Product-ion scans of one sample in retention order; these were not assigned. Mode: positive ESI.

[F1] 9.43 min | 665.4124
320.231 (145),
319.226 (578),
302.221 (225),
301.216 (999),
293.173 (107),
276.169 (60),
275.167 (137),
274.224 (127),
273.223 (605),
256.215 (47),
255.210 (179),
145.100 (38),
131.084 (42),
127.111 (40)

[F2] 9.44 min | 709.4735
337.238 (38),
320.230 (163),
319.226 (759),
303.224 (21),
302.218 (170),
301.216 (999),
274.225 (101),
273.221 (556),
256.215 (23),
255.211 (128),
131.084 (29),
127.112 (22)

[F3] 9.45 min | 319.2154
199.148 (278),
187.147 (999),
185.130 (226),
171.115 (339),
157.100 (247),
145.101 (554),
143.085 (451),
133.101 (389),
131.085 (584),
127.111 (221),
109.101 (271),
105.070 (827),
71.049 (382),
69.070 (222)

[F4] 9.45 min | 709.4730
337.239 (36),
321.236 (20),
320.230 (155),
319.226 (780),
302.218 (204),
301.215 (999),
274.225 (125),
273.222 (547),
256.213 (22),
255.209 (143),
145.099 (28),
131.086 (23),
127.112 (27)

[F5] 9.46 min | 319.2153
187.147 (999),
185.133 (215),
171.117 (265),
159.118 (263),
147.114 (229),
145.101 (646),
143.085 (359),
133.101 (415),
131.086 (626),
127.113 (210),
109.101 (225),
105.070 (862),
81.071 (247),
71.048 (334)

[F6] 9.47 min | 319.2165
199.149 (285),
187.149 (999),
171.116 (270),
159.116 (269),
157.102 (261),
145.101 (735),
143.084 (421),
133.101 (458),
131.085 (611),
127.112 (390),
109.101 (271),
105.070 (834),
91.056 (277),
71.048 (337)

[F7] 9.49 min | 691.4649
337.231 (60),
321.227 (42),
320.216 (69),
319.331 (55),
319.224 (507),
302.223 (276),
301.217 (999),
274.229 (101),
273.222 (438),
256.258 (40),
255.208 (164),
145.102 (68),
131.085 (43),
127.110 (63)

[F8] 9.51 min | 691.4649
338.239 (41),
337.227 (56),
320.230 (120),
319.227 (612),
302.213 (325),
301.214 (999),
275.225 (32),
274.226 (82),
273.223 (509),
255.208 (177),
245.149 (31),
199.148 (40),
145.106 (41),
81.065 (34)

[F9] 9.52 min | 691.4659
338.241 (34),
337.230 (61),
320.231 (149),
319.228 (657),
302.218 (240),
301.216 (999),
274.228 (111),
273.223 (473),
255.210 (148),
187.149 (42),
177.061 (33),
145.101 (69),
131.088 (40),
127.108 (40)

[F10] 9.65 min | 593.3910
293.285 (52),
281.203 (48),
280.198 (58),
279.194 (239),
262.189 (208),
261.186 (999),
246.206 (46),
233.191 (308),
215.183 (122),
95.085 (49),
85.063 (173)

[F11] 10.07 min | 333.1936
331.082 (978),
317.059 (553),
316.056 (999),
315.050 (554),
302.035 (132),
301.033 (191),
299.051 (390),
298.046 (541),
297.036 (112),
282.051 (140),
281.043 (171),
274.047 (111),
273.040 (245),
270.051 (91)

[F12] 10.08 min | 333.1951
331.082 (640),
318.067 (182),
317.060 (589),
316.056 (999),
315.054 (276),
302.039 (159),
301.036 (167),
299.051 (333),
298.045 (367),
282.046 (206),
281.040 (197),
274.039 (136),
273.044 (121),
270.051 (91)

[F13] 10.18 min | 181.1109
163.109 (258),
139.074 (145),
135.117 (545),
121.101 (410),
121.065 (168),
107.086 (999),
105.070 (373),
95.086 (389),
93.070 (671),
91.055 (379),
81.070 (235),
79.054 (237),
77.039 (150),
69.070 (144)

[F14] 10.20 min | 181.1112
163.111 (235),
145.100 (186),
135.117 (736),
121.101 (518),
121.068 (155),
119.087 (134),
107.086 (999),
105.071 (277),
95.086 (326),
93.069 (726),
91.054 (389),
81.069 (180),
79.054 (342),
77.038 (180)

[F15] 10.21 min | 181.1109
163.111 (271),
145.102 (140),
135.118 (571),
121.100 (459),
121.064 (184),
119.083 (180),
107.085 (999),
105.071 (186),
95.085 (417),
93.070 (692),
91.054 (315),
81.069 (283),
79.053 (295),
77.038 (133)

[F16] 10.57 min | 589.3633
539.211 (45),
382.165 (42),
287.187 (50),
277.181 (138),
260.174 (101),
259.170 (999),
241.151 (45),
232.199 (48),
231.175 (260),
215.178 (86),
213.168 (75),
149.056 (68),
135.129 (52),
81.068 (45)

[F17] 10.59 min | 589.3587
339.738 (48),
277.182 (116),
260.225 (33),
260.171 (180),
259.169 (999),
241.169 (68),
234.144 (35),
232.171 (65),
231.233 (42),
231.171 (189),
215.197 (31),
213.164 (84),
189.090 (43)

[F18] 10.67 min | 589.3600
279.179 (49),
277.178 (114),
260.176 (245),
259.167 (999),
249.187 (37),
241.155 (45),
232.189 (40),
231.176 (279),
215.180 (66),
214.170 (39),
213.162 (62),
149.060 (65),
131.081 (76),
105.075 (61)

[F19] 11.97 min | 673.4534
319.221 (79),
302.219 (173),
301.215 (999),
283.202 (106),
274.220 (89),
273.222 (283),
256.210 (104),
255.208 (411),
246.157 (80),
245.151 (498),
189.090 (134),
187.146 (66),
145.100 (61),
109.099 (96)

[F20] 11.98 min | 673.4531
319.224 (80),
302.217 (226),
301.215 (999),
283.204 (105),
274.224 (80),
273.221 (267),
256.216 (60),
255.210 (361),
246.157 (84),
245.153 (492),
231.137 (44),
189.091 (92),
187.145 (53),
109.101 (103)

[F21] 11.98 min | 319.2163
273.219 (125),
188.151 (183),
187.148 (999),
171.118 (111),
159.118 (129),
145.102 (188),
143.083 (204),
133.100 (320),
131.085 (195),
127.111 (272),
109.101 (159),
105.070 (373),
95.084 (199),
71.049 (184)

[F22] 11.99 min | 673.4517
319.226 (62),
302.217 (215),
301.215 (999),
283.205 (117),
274.225 (50),
273.220 (319),
256.217 (53),
255.209 (310),
246.158 (60),
245.153 (469),
189.092 (65),
187.147 (61),
127.112 (53),
109.101 (77)

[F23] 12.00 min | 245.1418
199.150 (400),
189.090 (192),
185.094 (253),
159.117 (439),
157.100 (999),
145.099 (463),
143.087 (526),
131.083 (352),
119.086 (235),
107.085 (311),
105.072 (242),
95.084 (447),
93.070 (284),
91.054 (274)

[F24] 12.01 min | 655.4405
319.227 (122),
302.218 (319),
301.217 (999),
283.203 (179),
273.215 (372),
255.206 (523),
245.152 (421),
199.144 (94),
189.091 (160),
187.146 (94),
175.069 (93),
173.132 (117),
149.063 (103),
109.100 (230)

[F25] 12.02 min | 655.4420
302.216 (322),
301.217 (999),
283.207 (154),
274.223 (66),
273.219 (233),
259.170 (64),
256.215 (68),
255.209 (325),
245.153 (420),
231.133 (65),
189.090 (146),
187.150 (61),
145.097 (71),
109.100 (88)

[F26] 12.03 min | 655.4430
302.217 (128),
301.214 (999),
283.203 (166),
274.230 (62),
273.223 (253),
256.213 (116),
255.210 (443),
246.157 (83),
245.154 (323),
189.087 (161),
187.151 (83),
159.120 (58),
127.110 (88),
109.102 (133)

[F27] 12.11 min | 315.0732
301.065 (159),
300.062 (999),
168.004 (36)

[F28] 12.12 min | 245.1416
199.148 (704),
189.091 (198),
171.114 (218),
159.114 (538),
157.100 (999),
145.101 (537),
143.086 (498),
131.083 (475),
117.069 (296),
107.085 (395),
105.070 (408),
95.085 (299),
91.054 (339),
79.053 (248)

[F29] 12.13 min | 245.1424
199.148 (537),
159.115 (477),
157.100 (999),
145.102 (456),
143.083 (329),
131.085 (380),
129.068 (215),
119.086 (222),
117.069 (281),
107.086 (242),
105.070 (387),
95.085 (359),
93.068 (224),
91.054 (217)

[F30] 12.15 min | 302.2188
255.210 (999),
245.152 (511),
199.147 (959),
159.117 (653),
157.100 (418),
145.100 (665),
135.115 (329),
131.084 (384),
109.101 (733),
107.084 (724),
105.069 (438),
95.085 (751),
93.070 (468),
81.069 (343)

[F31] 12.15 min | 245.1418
199.147 (529),
159.117 (555),
157.100 (999),
145.100 (578),
143.086 (582),
131.085 (382),
119.085 (246),
117.069 (270),
107.085 (420),
105.069 (411),
95.085 (459),
93.070 (301),
91.054 (327),
79.054 (257)

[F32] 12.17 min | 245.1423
199.148 (615),
159.116 (438),
157.101 (999),
145.100 (557),
143.085 (616),
131.085 (355),
117.070 (281),
107.086 (398),
105.070 (451),
95.085 (381),
93.070 (277),
91.055 (299),
81.069 (227),
79.054 (237)

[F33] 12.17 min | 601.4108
584.419 (197),
583.416 (612),
566.413 (198),
565.405 (481),
555.411 (240),
537.406 (159),
301.220 (433),
273.177 (176),
255.208 (350),
246.157 (211),
245.153 (999),
189.093 (215),
109.098 (262),
95.085 (172)

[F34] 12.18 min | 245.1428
199.147 (528),
185.094 (237),
159.116 (475),
157.101 (999),
145.100 (467),
143.084 (539),
131.085 (368),
117.069 (240),
107.085 (335),
105.069 (423),
95.085 (467),
93.069 (296),
91.054 (347),
79.054 (220)

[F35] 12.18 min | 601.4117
601.418 (232),
584.406 (184),
583.414 (402),
565.396 (386),
555.423 (171),
301.217 (334),
283.208 (161),
255.210 (263),
246.153 (179),
245.152 (999),
231.137 (231),
199.143 (151),
149.058 (170),
109.101 (176)

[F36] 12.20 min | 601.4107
584.413 (185),
583.417 (442),
566.423 (255),
565.400 (499),
555.411 (172),
369.286 (152),
301.211 (333),
255.213 (186),
246.157 (190),
245.153 (999),
231.139 (205),
137.135 (178),
135.118 (171),
109.100 (297)

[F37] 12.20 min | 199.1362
170.106 (83),
158.111 (115),
157.101 (999),
156.092 (105),
145.103 (91),
144.091 (113),
143.083 (383),
142.078 (332),
141.069 (131),
129.074 (146),
128.059 (146),
105.070 (261),
91.055 (146),
81.067 (68)

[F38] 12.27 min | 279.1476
229.124 (497),
202.130 (161),
201.127 (999),
187.074 (228),
183.120 (262),
173.132 (632),
173.058 (300),
159.044 (316),
147.116 (187),
145.099 (167),
145.065 (180),
131.082 (157),
131.050 (161),
107.086 (211)

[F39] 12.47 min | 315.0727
301.067 (182),
300.166 (50),
300.061 (999),
299.048 (50),
285.050 (28),
271.199 (32),
187.176 (27),
155.080 (29),
145.096 (43),
137.058 (28),
135.046 (26),
99.076 (39),
91.053 (27),
65.039 (26)

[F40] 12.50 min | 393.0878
376.248 (74),
272.067 (62),
271.053 (128),
243.062 (55),
215.076 (75),
153.020 (107),
106.040 (142),
105.034 (999),
77.037 (119)

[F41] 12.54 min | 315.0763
302.072 (38),
301.068 (184),
300.209 (25),
300.061 (999),
299.053 (38),
285.038 (50),
173.130 (22),
147.120 (22),
135.041 (24),
131.087 (25),
107.083 (24),
95.086 (23),
91.056 (35),
81.069 (33)

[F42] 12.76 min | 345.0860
331.080 (225),
330.075 (999),
329.068 (632),
315.050 (318),
313.068 (167),
312.151 (86),
312.062 (773),
300.073 (58),
288.056 (99),
287.056 (439),
282.045 (106),
281.043 (505),
159.124 (60),
135.058 (69)

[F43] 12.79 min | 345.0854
331.077 (141),
330.167 (59),
330.072 (999),
329.065 (569),
316.055 (57),
315.048 (355),
313.063 (173),
312.063 (850),
311.051 (112),
288.054 (71),
287.054 (461),
284.066 (99),
282.052 (62),
281.045 (373)

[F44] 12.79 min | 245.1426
199.147 (478),
185.097 (282),
159.115 (444),
157.101 (999),
145.101 (616),
143.085 (591),
131.084 (475),
119.086 (251),
117.070 (384),
107.085 (523),
105.070 (390),
95.084 (369),
93.070 (287),
91.054 (345)

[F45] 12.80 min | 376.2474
358.276 (338),
349.236 (212),
326.177 (260),
325.177 (260),
303.215 (201),
302.186 (999),
299.195 (248),
293.189 (456),
292.202 (621),
218.142 (220),
217.121 (220),
209.126 (307)

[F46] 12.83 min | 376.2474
359.259 (120),
358.245 (212),
325.170 (67),
303.195 (174),
302.188 (999),
294.195 (236),
293.189 (705),
292.202 (638),
275.169 (160),
219.117 (69),
218.122 (76),
209.124 (355),
208.144 (178),
131.085 (87)

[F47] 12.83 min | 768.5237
577.999 (49),
526.416 (44),
395.307 (54),
394.284 (205),
393.285 (661),
377.266 (249),
376.257 (999)

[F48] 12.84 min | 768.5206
394.290 (161),
393.286 (531),
378.267 (45),
377.262 (281),
376.256 (999),
333.881 (32)

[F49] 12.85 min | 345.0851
331.075 (170),
330.072 (999),
329.065 (624),
316.051 (73),
315.051 (343),
313.065 (181),
312.062 (880),
311.054 (79),
300.064 (57),
288.060 (76),
287.054 (425),
284.066 (105),
282.050 (97),
281.044 (363)

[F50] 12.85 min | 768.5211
439.482 (24),
417.247 (26),
395.263 (53),
394.287 (176),
393.283 (631),
377.263 (289),
376.447 (33),
376.261 (999)

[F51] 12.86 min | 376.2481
358.246 (148),
304.183 (43),
303.194 (266),
302.185 (999),
294.198 (154),
293.188 (613),
292.200 (727),
275.177 (125),
218.134 (90),
210.128 (59),
209.130 (302),
208.144 (87),
125.069 (79),
84.076 (44)

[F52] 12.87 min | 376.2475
358.247 (238),
303.193 (233),
302.186 (999),
294.189 (157),
293.185 (932),
292.202 (964),
275.169 (102),
219.119 (78),
218.129 (89),
210.128 (85),
209.127 (540),
208.146 (78),
125.069 (73)

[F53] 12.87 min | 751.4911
398.248 (70),
380.162 (46),
378.309 (61),
377.255 (195),
376.360 (167),
376.259 (999)

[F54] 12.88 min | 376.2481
359.252 (77),
358.251 (161),
303.191 (218),
302.184 (999),
294.196 (68),
293.190 (550),
292.201 (645),
275.174 (145),
218.124 (54),
210.114 (98),
209.126 (366),
208.145 (49),
126.058 (56),
57.069 (57)

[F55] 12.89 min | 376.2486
359.249 (76),
358.248 (211),
303.187 (308),
302.185 (999),
294.188 (135),
293.186 (917),
292.293 (56),
292.202 (772),
275.173 (93),
219.109 (48),
218.133 (107),
210.126 (72),
209.129 (378),
125.072 (69)

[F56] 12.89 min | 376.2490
358.247 (167),
304.195 (98),
303.189 (221),
302.186 (999),
294.187 (94),
293.188 (649),
292.200 (787),
275.174 (138),
274.188 (93),
219.118 (58),
218.131 (90),
210.113 (57),
209.128 (436),
208.146 (113)

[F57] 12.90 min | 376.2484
359.259 (43),
358.252 (123),
303.188 (178),
302.185 (999),
294.185 (130),
293.185 (697),
292.200 (571),
275.172 (112),
218.127 (137),
210.130 (51),
209.129 (393),
208.141 (44)

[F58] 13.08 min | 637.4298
637.433 (140),
618.423 (138),
617.433 (93),
319.229 (396),
302.218 (197),
301.213 (999),
283.202 (187),
274.217 (230),
273.222 (757),
256.221 (117),
255.209 (318),
245.225 (163),
161.123 (80),
121.098 (94)

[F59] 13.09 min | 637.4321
637.430 (87),
617.433 (88),
319.226 (346),
302.212 (329),
301.216 (999),
283.200 (100),
274.225 (114),
273.217 (798),
255.210 (218),
245.228 (126),
189.161 (112),
189.090 (83),
185.132 (101),
131.084 (81)

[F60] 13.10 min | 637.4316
320.223 (103),
319.228 (433),
302.216 (241),
301.217 (999),
283.201 (117),
274.224 (177),
273.221 (691),
256.212 (106),
255.211 (365),
245.225 (144),
199.150 (144),
189.165 (94),
147.115 (83),
109.100 (126)

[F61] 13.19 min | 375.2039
315.195 (430),
302.188 (447),
297.193 (325),
293.190 (467),
292.286 (280),
292.192 (329),
269.181 (203),
201.126 (999),
135.080 (390),
123.069 (199),
95.050 (743),
83.046 (447),
67.052 (483)

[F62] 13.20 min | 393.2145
378.347 (49),
377.267 (251),
376.257 (999),
297.173 (112),
219.141 (85),
209.147 (74),
201.124 (145),
191.144 (115),
175.145 (61),
133.097 (46),
133.060 (48),
119.087 (57),
113.099 (55),
95.049 (87)

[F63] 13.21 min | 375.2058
316.196 (228),
315.194 (254),
302.184 (160),
292.202 (167),
201.126 (410),
192.150 (124),
191.143 (201),
189.123 (156),
176.143 (132),
175.151 (122),
95.086 (160),
95.048 (999),
83.048 (442),
67.057 (132)

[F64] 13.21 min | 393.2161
377.263 (233),
376.259 (999),
297.166 (234),
251.197 (65),
219.138 (233),
202.131 (84),
201.125 (241),
191.147 (187),
175.148 (97),
133.098 (213),
119.086 (116),
113.095 (76),
95.083 (66),
95.048 (191)

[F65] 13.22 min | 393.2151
377.255 (304),
376.254 (999),
315.191 (163),
297.170 (453),
251.168 (134),
233.155 (109),
219.137 (487),
201.125 (490),
191.143 (780),
175.152 (190),
173.140 (103),
147.111 (101),
133.101 (309),
95.049 (392)

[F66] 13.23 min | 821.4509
411.242 (103),
394.230 (121),
393.300 (116),
393.224 (381),
376.216 (231),
375.216 (999),
357.203 (162),
333.207 (180),
315.188 (225),
309.167 (139),
297.173 (506),
237.145 (92),
203.138 (82),
113.097 (219)

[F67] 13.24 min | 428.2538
375.222 (435),
315.196 (381),
298.182 (184),
297.175 (467),
255.158 (227),
237.149 (284),
219.142 (465),
201.127 (999),
191.141 (646),
175.150 (237),
123.115 (172),
119.086 (227),
113.097 (314),
95.048 (698)

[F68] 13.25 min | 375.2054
315.192 (370),
297.183 (170),
202.130 (138),
201.126 (496),
191.142 (353),
175.145 (120),
173.131 (165),
135.078 (113),
133.099 (184),
113.096 (168),
95.088 (130),
95.049 (999),
83.049 (693),
67.054 (258)

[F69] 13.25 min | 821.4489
411.237 (84),
394.224 (122),
393.226 (427),
376.221 (223),
375.217 (999),
357.214 (139),
333.204 (240),
316.192 (133),
315.195 (178),
309.162 (213),
297.170 (496),
201.126 (114),
113.095 (181),
95.049 (102)

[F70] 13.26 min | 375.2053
333.214 (106),
315.192 (372),
269.187 (98),
233.154 (117),
202.134 (118),
201.127 (590),
191.146 (217),
175.148 (99),
173.130 (125),
113.095 (127),
96.054 (135),
95.050 (999),
83.049 (562),
67.054 (225)

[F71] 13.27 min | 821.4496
394.229 (116),
393.224 (597),
376.216 (287),
375.216 (999),
357.200 (252),
333.200 (217),
315.189 (420),
309.168 (223),
298.173 (170),
297.171 (419),
219.139 (91),
201.130 (121),
175.146 (140),
113.094 (219)

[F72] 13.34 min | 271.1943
187.148 (249),
185.135 (146),
171.114 (115),
155.083 (189),
145.102 (376),
143.088 (239),
131.085 (352),
109.100 (247),
105.069 (999),
97.065 (277),
91.056 (352),
81.068 (117),
69.031 (173),
67.051 (121)

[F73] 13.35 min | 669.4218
319.219 (61),
318.214 (238),
317.210 (999),
301.214 (68),
300.205 (205),
299.200 (982),
272.207 (206),
271.205 (872),
254.197 (115),
253.194 (617),
197.130 (84),
169.100 (52),
145.101 (60),
109.101 (96)

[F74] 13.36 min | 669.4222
318.212 (244),
317.210 (891),
300.204 (223),
299.199 (948),
272.211 (184),
271.206 (999),
254.197 (139),
253.195 (628),
169.101 (47),
157.099 (46),
143.083 (45),
111.116 (48),
109.101 (99),
95.085 (63)

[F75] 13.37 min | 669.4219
318.216 (163),
317.210 (979),
300.201 (254),
299.199 (874),
272.208 (179),
271.204 (999),
254.197 (107),
253.195 (690),
197.132 (53),
173.132 (62),
169.101 (85),
143.087 (73),
131.084 (50),
109.100 (76)

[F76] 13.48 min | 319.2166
199.146 (235),
187.147 (467),
185.131 (188),
171.115 (285),
145.101 (578),
143.084 (259),
131.086 (431),
119.086 (152),
105.069 (999),
95.083 (220),
93.069 (130),
91.052 (177),
81.068 (166),
69.069 (128)

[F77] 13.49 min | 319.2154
187.146 (437),
171.116 (222),
159.116 (192),
157.100 (264),
145.101 (654),
143.087 (444),
133.098 (134),
131.085 (518),
129.069 (161),
105.069 (999),
95.084 (139),
81.067 (141),
71.049 (277),
69.069 (141)

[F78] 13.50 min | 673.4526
320.228 (149),
319.227 (840),
302.217 (260),
301.216 (888),
299.199 (91),
274.226 (254),
273.221 (999),
256.215 (74),
255.211 (403),
199.145 (66),
159.106 (48),
145.101 (104),
143.083 (75),
131.089 (80)

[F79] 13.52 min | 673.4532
320.229 (171),
319.226 (680),
302.219 (148),
301.217 (773),
275.247 (32),
274.226 (184),
273.220 (999),
271.219 (32),
256.216 (44),
255.208 (424),
231.145 (30),
199.143 (48),
145.102 (81),
131.095 (92)

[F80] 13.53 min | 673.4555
320.238 (124),
319.226 (783),
302.218 (241),
301.215 (788),
274.223 (290),
273.218 (999),
271.207 (60),
256.210 (69),
255.208 (306),
171.122 (59),
145.113 (63),
143.084 (85),
131.085 (49),
127.107 (75)

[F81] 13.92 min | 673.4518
673.447 (140),
655.451 (278),
637.445 (270),
620.445 (322),
619.428 (999),
319.221 (189),
302.222 (186),
301.216 (878),
283.202 (166),
273.216 (773),
255.212 (320),
187.147 (156),
145.100 (162),
131.085 (149)

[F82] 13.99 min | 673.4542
656.454 (303),
655.552 (168),
655.452 (365),
638.436 (293),
637.461 (409),
620.443 (256),
619.425 (708),
601.429 (173),
319.229 (213),
302.220 (274),
301.214 (999),
273.220 (584),
255.209 (299),
145.099 (148)

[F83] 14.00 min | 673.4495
656.458 (205),
655.450 (382),
638.445 (223),
637.450 (380),
620.439 (261),
619.432 (688),
319.223 (205),
302.214 (175),
301.215 (999),
274.224 (161),
273.221 (608),
256.211 (153),
255.209 (379),
145.099 (138)

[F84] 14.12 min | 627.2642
573.302 (690),
283.186 (760),
273.217 (802),
259.173 (999)

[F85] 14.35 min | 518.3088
500.309 (92),
185.075 (58),
184.072 (999),
105.111 (73),
104.107 (473),
86.094 (73)

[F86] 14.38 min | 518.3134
518.319 (391),
500.308 (57),
336.267 (40),
335.253 (49),
258.116 (70),
185.074 (72),
184.071 (999),
104.105 (459),
86.097 (66)

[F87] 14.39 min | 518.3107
185.076 (86),
184.072 (999),
124.998 (47),
105.111 (62),
104.108 (531),
86.095 (62)

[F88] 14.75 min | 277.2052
135.119 (123),
133.101 (143),
131.083 (122),
121.097 (321),
107.086 (342),
105.072 (174),
95.087 (207),
93.069 (999),
91.054 (319),
81.068 (296),
79.054 (718),
77.039 (185),
69.068 (125),
67.054 (157)

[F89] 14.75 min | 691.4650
638.459 (255),
637.439 (404),
620.439 (424),
619.432 (995),
601.416 (208),
320.219 (118),
319.228 (427),
302.226 (226),
301.215 (999),
283.206 (244),
274.233 (146),
273.222 (547),
256.205 (169),
255.218 (225)

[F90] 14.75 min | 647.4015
611.392 (76),
595.381 (141),
594.382 (419),
593.379 (999),
302.220 (72),
301.213 (440),
293.193 (79),
275.164 (239),
273.221 (296),
255.207 (222),
247.172 (92),
229.160 (105),
145.100 (112),
105.064 (87)

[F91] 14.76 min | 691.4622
638.445 (119),
637.442 (323),
621.434 (118),
620.432 (445),
619.434 (956),
602.434 (99),
601.433 (135),
320.237 (104),
319.227 (226),
302.216 (148),
301.214 (999),
274.220 (116),
273.220 (587),
255.209 (246)

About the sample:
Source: Eremophila platythamnos
MS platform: micrOTOF-Q II
Study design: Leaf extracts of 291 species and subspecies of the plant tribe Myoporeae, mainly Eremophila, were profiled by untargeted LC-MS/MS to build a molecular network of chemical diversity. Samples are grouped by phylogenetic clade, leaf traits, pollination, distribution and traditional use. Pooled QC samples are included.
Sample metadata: phylogenetic clade: h; material: leaf extract; setting: eremean
Title: Plant tribe Myoporeae: 291 species and subspecies
